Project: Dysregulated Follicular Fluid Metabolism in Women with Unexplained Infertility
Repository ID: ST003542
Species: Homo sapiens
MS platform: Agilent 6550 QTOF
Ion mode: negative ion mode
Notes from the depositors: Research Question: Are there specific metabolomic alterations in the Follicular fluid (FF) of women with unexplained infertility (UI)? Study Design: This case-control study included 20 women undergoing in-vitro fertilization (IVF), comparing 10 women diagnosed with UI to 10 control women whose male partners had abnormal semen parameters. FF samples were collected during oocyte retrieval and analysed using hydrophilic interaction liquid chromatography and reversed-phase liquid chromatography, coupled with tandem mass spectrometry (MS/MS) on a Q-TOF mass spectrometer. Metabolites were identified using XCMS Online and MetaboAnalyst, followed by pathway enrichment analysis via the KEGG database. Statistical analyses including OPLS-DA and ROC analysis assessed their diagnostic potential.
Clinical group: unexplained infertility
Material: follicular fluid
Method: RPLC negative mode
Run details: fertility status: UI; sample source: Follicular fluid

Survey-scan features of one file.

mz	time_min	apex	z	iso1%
407.345	10.01	4.7e3	-	-
321.207	10.01	4.4e3	-	-
309.274	10.01	4.2e3	-	-
968.685	10.01	3.9e3	-	-
342.990	10.01	3.2e3	-	-
427.317	10.06	5.6e3	-	-
446.095	10.06	5.5e3	-	-
483.306	10.06	5.0e3	-	-
465.236	10.06	4.2e3	-	-
396.345	10.06	4.0e3	-	-
367.227	10.06	3.6e3	-	-
970.697	10.06	3.0e3	-	-
580.391	10.06	3.0e3	-	-
424.996	10.06	2.5e3	-	-
573.003	10.06	2.4e3	-	-
341.264	10.12	5.8e3	-	-
525.407	10.12	5.1e3	-	-
441.236	10.12	4.9e3	-	-
216.986	10.12	3.7e3	-	-
529.356	10.12	3.0e3	-	-
378.990	10.12	2.8e3	-	-
537.002	10.12	2.7e3	-	-
442.996	10.12	2.7e3	-	-
440.994	10.12	2.6e3	-	-
614.338	10.12	2.5e3	-	-
487.001	10.12	2.5e3	-	-
310.989	10.12	2.4e3	-	-
419.344	10.17	5.5e3	-	-
906.705	10.17	5.5e3	-	-
266.983	10.17	5.1e3	-	-
590.249	10.17	5.0e3	-	-
116.993	10.17	4.6e3	-	-
592.293	10.17	3.8e3	-	-
507.396	10.17	3.5e3	-	-
390.992	10.17	3.2e3	-	-
381.239	10.17	3.1e3	-	-
366.991	10.17	3.1e3	-	-
314.986	10.17	2.8e3	-	-
306.991	10.17	2.8e3	-	-
362.995	10.17	2.8e3	-	-
